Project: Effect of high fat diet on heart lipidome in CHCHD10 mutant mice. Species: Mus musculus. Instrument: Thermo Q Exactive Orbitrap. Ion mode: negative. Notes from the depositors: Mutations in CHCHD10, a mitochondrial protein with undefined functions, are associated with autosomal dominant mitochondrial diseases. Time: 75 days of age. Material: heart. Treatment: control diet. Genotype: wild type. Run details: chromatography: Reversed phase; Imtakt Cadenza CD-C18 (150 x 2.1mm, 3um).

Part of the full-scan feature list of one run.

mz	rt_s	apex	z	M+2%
857.676	1216	2.4e5	1	17
902.625	1216	1.9e5	1	-
1225.706	1216	1.6e5	1	39
1193.741	1216	8.5e4	1	-
1187.642	1216	8.0e4	-	-
947.606	1216	6.4e4	1	-
970.608	1216	6.3e4	1	-
1267.690	1216	5.9e4	1	75
876.611	1216	5.9e4	1	-
896.639	1216	5.2e4	-	-
232.932	1216	4.8e4	-	-
231.932	1217	4.1e5	-	-
634.882	1217	3.2e5	1	-
1277.720	1217	3.1e5	1	30
757.618	1217	2.7e5	1	-
979.695	1217	2.0e5	2	-
933.038	1217	1.2e5	2	-
1272.721	1217	1.2e5	1	25
1294.708	1217	1.2e5	1	-
964.568	1217	8.8e4	1	-
1271.702	1217	8.7e4	-	-
869.680	1217	8.4e4	1	-
600.897	1217	8.1e4	-	-
1240.661	1217	8.1e4	1	-
1345.707	1217	7.5e4	1	-
1021.610	1217	5.8e4	1	-
296.941	1217	4.9e4	-	-
807.620	1218	3.5e5	1	41
896.579	1218	3.3e5	1	24
1238.769	1218	2.8e5	-	-
953.620	1218	2.2e5	1	23
265.148	1218	1.7e5	-	-
602.891	1218	1.6e5	1	38
593.372	1218	1.5e5	2	-
632.886	1218	1.4e5	-	-
869.613	1218	1.1e5	1	-
473.283	1218	9.5e4	-	-
601.895	1218	9.3e4	-	-
913.569	1218	9.0e4	-	-
681.528	1218	6.8e4	-	-
852.655	1218	6.6e4	1	-
1293.692	1218	6.6e4	-	-
248.922	1218	5.9e4	-	-
298.156	1218	5.6e4	-	-
891.589	1218	5.3e4	-	-
624.532	1218	4.7e4	-	-
618.887	1218	4.7e4	-	-
633.885	1219	1.7e5	-	-
808.586	1219	1.3e5	-	-
755.580	1219	8.7e4	-	-
570.902	1219	6.2e4	-	-
1219.753	1219	5.3e4	1	-
631.890	1219	4.8e4	-	-
1575.224	1221	2.0e5	1	58
636.879	1221	1.1e5	-	-
989.658	1222	9.9e4	1	-
1551.218	1222	7.7e4	1	60
826.643	1222	6.3e4	1	-
938.551	1223	5.4e5	1	-
865.572	1223	4.2e5	1	19
1582.157	1223	3.1e5	1	60
886.539	1223	2.4e5	-	-
894.661	1223	2.1e5	1	-
932.534	1223	1.9e5	-	-
862.535	1223	1.8e5	-	-
900.552	1223	1.5e5	1	-
200.647	1223	1.2e5	-	-
782.587	1223	9.9e4	-	-
989.509	1223	8.9e4	1	-
766.576	1223	8.3e4	-	-
947.505	1223	7.0e4	-	-
950.507	1223	6.3e4	1	-
922.534	1223	6.0e4	-	-
200.898	1223	5.8e4	-	-
904.528	1223	5.5e4	-	-
917.559	1223	4.8e4	-	-
965.508	1223	4.6e4	-	-
902.504	1223	4.6e4	-	-
863.555	1224	3.1e5	-	-
740.561	1224	1.5e5	1	-
1006.539	1224	1.4e5	1	-
915.554	1224	1.1e5	-	-
960.669	1224	1.0e5	1	-
1000.522	1224	8.1e4	1	-
1277.846	1224	7.4e4	-	-
908.533	1224	6.1e4	1	-
1558.153	1224	5.4e4	1	-
1550.187	1224	4.7e4	-	-
911.650	1225	3.8e5	1	19
860.536	1225	3.5e5	-	-
955.541	1225	1.9e5	1	-
841.572	1225	1.7e5	-	-
954.528	1225	9.1e4	-	-
783.634	1225	9.0e4	1	-
979.635	1225	8.4e4	1	-
903.529	1225	5.8e4	-	-
1057.498	1225	4.9e4	-	-
1580.139	1225	4.8e4	1	-
973.533	1225	4.6e4	-	-
1240.783	1226	1.2e5	-	-
860.601	1226	1.0e5	1	-
931.542	1226	9.0e4	-	-
928.523	1226	8.3e4	1	68
1264.784	1226	5.1e4	-	-
982.539	1226	4.6e4	-	-
868.645	1228	3.1e5	1	-
914.551	1228	1.6e5	-	-
1368.118	1228	1.5e5	1	72
1344.120	1228	6.9e4	1	-
949.525	1228	5.9e4	-	-
751.621	1229	1.3e5	1	-
1023.528	1229	7.5e4	1	-
858.719	1229	5.2e4	-	-
945.513	1229	5.1e4	-	-
724.519	1230	2.4e5	1	-
689.402	1230	1.3e5	1	50
934.656	1230	1.2e5	1	-
709.459	1230	1.1e5	1	-
774.581	1230	8.8e4	1	-
876.716	1230	7.0e4	1	-
736.566	1230	5.0e4	-	-
972.530	1231	6.8e4	-	-
890.728	1231	6.0e4	-	-
727.375	1231	5.3e4	-	-
725.379	1231	5.2e4	-	-
820.587	1232	4.9e5	1	-
1016.727	1232	2.8e5	1	20
1033.716	1232	5.8e4	1	-
1175.753	1232	5.7e4	1	-
595.543	1234	2.6e5	1	-
889.569	1234	2.3e5	1	27
1239.778	1234	1.8e5	-	-
712.566	1234	9.9e4	1	-
870.655	1234	9.8e4	1	-
790.577	1234	7.9e4	1	-
1263.778	1234	7.3e4	-	-
1008.553	1234	6.7e4	-	-
680.565	1234	5.7e4	-	-
585.514	1234	4.9e4	-	-
784.586	1234	4.9e4	1	-
848.578	1235	2.5e5	-	-
873.583	1235	2.3e5	1	-
662.574	1235	2.1e5	1	-
249.978	1235	1.1e5	-	-
916.562	1235	9.2e4	-	-
867.589	1235	8.2e4	-	-
762.603	1235	7.5e4	1	-
843.592	1235	6.8e4	-	-
652.547	1235	5.3e4	-	-
407.188	1235	4.7e4	-	-
940.566	1236	1.2e5	1	-
862.552	1236	8.6e4	-	-
715.417	1236	6.8e4	-	-
826.561	1236	6.5e4	-	-
957.559	1236	5.9e4	-	-
758.571	1237	2.7e5	1	11
590.550	1237	2.3e5	1	-
680.586	1237	5.0e4	-	-
822.603	1238	2.7e5	1	-
1007.700	1238	1.3e5	1	-
1058.698	1238	1.3e5	1	-
813.539	1238	1.1e5	-	-
996.617	1238	9.0e4	1	-
980.681	1238	8.6e4	1	39
944.706	1238	7.4e4	1	-
675.536	1238	5.9e4	-	-
850.610	1239	1.5e5	-	-
695.547	1239	1.1e5	1	-
945.617	1239	9.3e4	1	-
787.523	1239	6.2e4	-	-
735.475	1239	5.7e4	-	-
1013.604	1239	4.6e4	-	-
928.627	1241	4.3e5	1	15
886.655	1241	4.2e5	1	18
877.630	1241	3.7e5	1	13
796.548	1241	3.0e5	1	-
688.589	1241	2.6e5	1	-
914.551	1241	2.0e5	1	-
1010.641	1241	1.7e5	1	-
844.646	1241	1.6e5	1	-
679.564	1241	1.5e5	-	-
770.533	1241	1.4e5	1	-
872.685	1241	1.3e5	1	-
909.644	1241	1.2e5	-	-
936.669	1241	1.2e5	1	-
959.644	1241	1.1e5	1	-
1061.641	1241	1.1e5	1	-
777.637	1241	8.1e4	-	-
650.950	1241	7.9e4	-	-
658.546	1241	7.4e4	-	-
932.625	1241	6.9e4	-	-
1559.160	1241	6.0e4	-	-
1371.137	1241	5.6e4	-	-
1078.625	1241	5.4e4	-	-
908.533	1241	4.9e4	-	-
678.562	1241	4.8e4	-	-
1145.741	1241	4.8e4	-	-
1022.737	1241	4.7e4	-	-
765.540	1241	4.5e4	-	-
942.652	1242	4.9e5	1	15
993.651	1242	4.8e5	1	16
1383.873	1242	3.9e5	1	41
1591.252	1242	2.5e5	1	58
851.614	1242	1.8e5	1	21
705.580	1242	1.8e5	1	-
841.572	1242	1.8e5	1	-
987.635	1242	1.5e5	1	-
864.559	1242	1.4e5	-	-
692.340	1242	1.2e5	1	-
1541.238	1242	1.1e5	1	55
214.422	1242	8.6e4	-	-
1201.765	1242	8.1e4	1	-
1009.624	1242	7.5e4	-	-
1055.623	1242	7.2e4	1	-
999.759	1242	6.9e4	-	-
814.543	1242	5.4e4	-	-
649.514	1242	5.2e4	-	-
971.653	1242	5.1e4	1	-
1005.609	1242	4.7e4	-	-
902.610	1243	1.7e5	1	-
941.636	1243	1.7e5	-	-
790.597	1243	6.4e4	-	-
1451.860	1243	5.3e4	1	-
1001.719	1243	5.1e4	-	-
1000.607	1243	4.9e4	-	-
819.662	1244	9.1e4	1	-
1044.611	1244	4.6e4	-	-
870.623	1245	2.7e5	1	31
910.654	1245	1.7e5	-	-
863.689	1245	1.2e5	1	-
998.754	1245	1.1e5	-	-
1515.222	1245	9.3e4	1	-
1002.601	1245	8.6e4	1	-
750.582	1245	5.8e4	1	-
713.569	1245	4.4e4	-	-
846.667	1246	1.9e5	-	-
814.642	1246	1.8e5	1	-
1565.237	1246	1.6e5	1	-
837.632	1246	7.5e4	-	-
883.691	1249	9.6e4	1	-
235.926	1249	6.2e4	-	-
915.628	1250	2.6e5	-	-
704.562	1250	2.0e5	1	-
883.629	1250	1.8e5	1	28
961.619	1250	1.8e5	1	-
972.740	1250	1.5e5	1	23
207.918	1250	1.2e5	-	-
976.587	1250	1.2e5	1	30
983.612	1250	1.1e5	-	-
1567.248	1250	1.0e5	-	-
945.641	1250	7.6e4	1	38
831.027	1250	6.2e4	1	-
987.710	1250	6.1e4	2	-
979.590	1250	5.6e4	-	-
208.169	1250	5.3e4	-	-
1517.230	1250	5.1e4	1	-
889.619	1251	3.4e5	1	39
894.623	1251	1.3e5	1	30
912.671	1251	1.2e5	1	-
1018.596	1251	7.4e4	1	46
1029.605	1251	6.8e4	1	-
1065.996	1251	5.2e4	-	-
1103.611	1251	5.1e4	1	-
984.626	1252	2.3e5	1	-
1137.736	1252	6.7e4	1	-
974.595	1252	6.1e4	1	-
807.611	1253	2.7e5	-	-
782.600	1253	2.1e5	-	-
1035.624	1253	1.7e5	1	-
933.630	1253	1.6e5	1	11
906.610	1253	1.1e5	1	48
816.592	1253	1.1e5	-	-
957.605	1253	9.6e4	1	41
1568.255	1253	8.0e4	-	-
1052.614	1253	7.6e4	1	-
798.563	1253	6.9e4	1	-
1001.615	1253	6.2e4	-	-
847.607	1253	5.9e4	-	-
838.553	1253	4.7e4	-	-
849.587	1255	6.6e4	-	-
1163.752	1256	4.1e5	1	26
822.567	1256	3.4e5	1	15
612.558	1256	3.0e5	1	9
629.549	1256	2.6e5	1	12
839.555	1256	1.7e5	1	-
1212.753	1257	2.2e5	-	-
890.552	1257	8.3e4	1	-
817.569	1257	7.2e4	1	-
812.539	1257	6.2e4	-	-
1279.736	1257	5.8e4	1	-
709.563	1257	4.9e4	-	-
830.609	1259	2.5e5	1	-
769.624	1261	1.2e5	1	-
866.592	1261	8.0e4	-	-
1296.726	1261	5.5e4	-	-
798.603	1262	4.8e5	1	16
848.618	1262	1.8e5	1	-
692.545	1262	1.6e5	1	-
907.695	1262	1.2e5	1	29
1464.964	1262	1.1e5	-	-
946.692	1262	1.0e5	1	-
867.591	1262	8.1e4	-	-
862.553	1262	4.9e4	-	-
840.576	1263	2.5e5	1	20
889.569	1263	1.3e5	1	-
726.582	1263	1.1e5	1	-
908.562	1263	8.3e4	1	-
578.551	1263	7.4e4	-	-
835.583	1263	5.1e4	1	-
922.693	1263	4.6e4	-	-
872.580	1264	2.7e5	1	-
757.595	1264	2.0e5	1	-
857.567	1264	1.6e5	1	-
673.574	1264	1.5e5	1	-
940.567	1264	7.5e4	1	-
957.556	1264	5.2e4	-	-
887.556	1264	4.8e4	1	-
656.585	1265	2.2e5	1	-
814.559	1265	1.4e5	1	-
743.608	1265	1.4e5	1	-
1463.960	1266	1.4e5	-	-
676.589	1266	1.4e5	1	-
889.745	1266	9.2e4	1	-
877.685	1266	8.6e4	-	-
646.556	1266	7.6e4	1	-
727.544	1266	7.4e4	-	-
709.551	1266	7.2e4	1	-
896.678	1266	7.0e4	-	-
920.678	1266	6.5e4	1	-
763.610	1266	5.8e4	-	-
1021.717	1266	5.7e4	1	-
759.549	1266	4.7e4	1	-
1036.752	1266	4.5e4	-	-
1072.713	1266	4.5e4	1	-
822.603	1268	3.8e5	1	27
1004.727	1268	3.7e5	1	22
653.584	1268	2.5e5	1	-
563.552	1268	1.7e5	1	-
1180.795	1268	1.5e5	1	35
865.571	1268	1.2e5	-	-
831.554	1268	1.1e5	-	-
718.562	1268	1.1e5	-	-
928.682	1268	9.5e4	-	-
750.636	1268	9.3e4	1	-
875.728	1268	7.5e4	1	-
903.760	1268	7.1e4	1	-
604.567	1268	5.8e4	-	-
741.558	1268	5.7e4	-	-
1164.090	1268	5.5e4	1	-
609.169	1268	5.1e4	-	-
1241.796	1268	5.0e4	1	-
857.739	1268	4.8e4	1	-
640.545	1269	4.7e5	-	-
871.662	1269	1.4e5	1	-
844.646	1269	1.4e5	-	-
848.583	1269	1.2e5	1	-
737.595	1269	8.4e4	-	-
742.576	1269	8.2e4	1	-
1221.771	1269	7.9e4	1	-
622.536	1269	5.9e4	-	-
922.658	1270	7.8e4	1	-
792.593	1270	6.5e4	1	-
871.696	1271	3.6e5	1	20
939.682	1271	8.6e4	1	-
851.667	1271	6.3e4	-	-
901.663	1272	1.2e5	1	-
613.565	1272	5.5e4	-	-
918.654	1272	4.5e4	-	-
834.680	1274	3.8e5	1	-
877.705	1274	2.0e5	1	17
693.580	1274	9.9e4	-	-
896.643	1275	1.7e5	-	-
719.565	1275	7.9e4	1	-
930.654	1276	5.2e5	1	16
856.624	1276	4.5e5	1	56
818.629	1276	2.8e5	1	-
947.645	1276	1.9e5	1	16
897.647	1276	1.7e5	1	-
1066.629	1276	9.4e4	1	-
986.756	1276	8.0e4	1	-
997.628	1276	7.0e4	-	-
1032.620	1276	5.4e4	1	-
1117.629	1276	5.1e4	-	-
1134.616	1276	5.1e4	1	-
981.652	1277	5.0e5	1	19
785.650	1277	2.6e5	1	15
903.636	1277	2.5e5	1	43
998.642	1277	2.4e5	1	13
1049.640	1277	1.6e5	1	19
920.627	1277	1.3e5	1	40
929.637	1277	1.2e5	-	-
1015.631	1277	8.1e4	1	-
703.569	1277	6.1e4	-	-
686.577	1277	5.5e4	-	-
1014.615	1277	4.9e4	-	-
971.622	1278	9.7e4	1	46
975.635	1278	9.2e4	1	-
1166.772	1278	8.8e4	1	-
1055.735	1278	8.6e4	1	30
988.613	1278	6.2e4	1	96
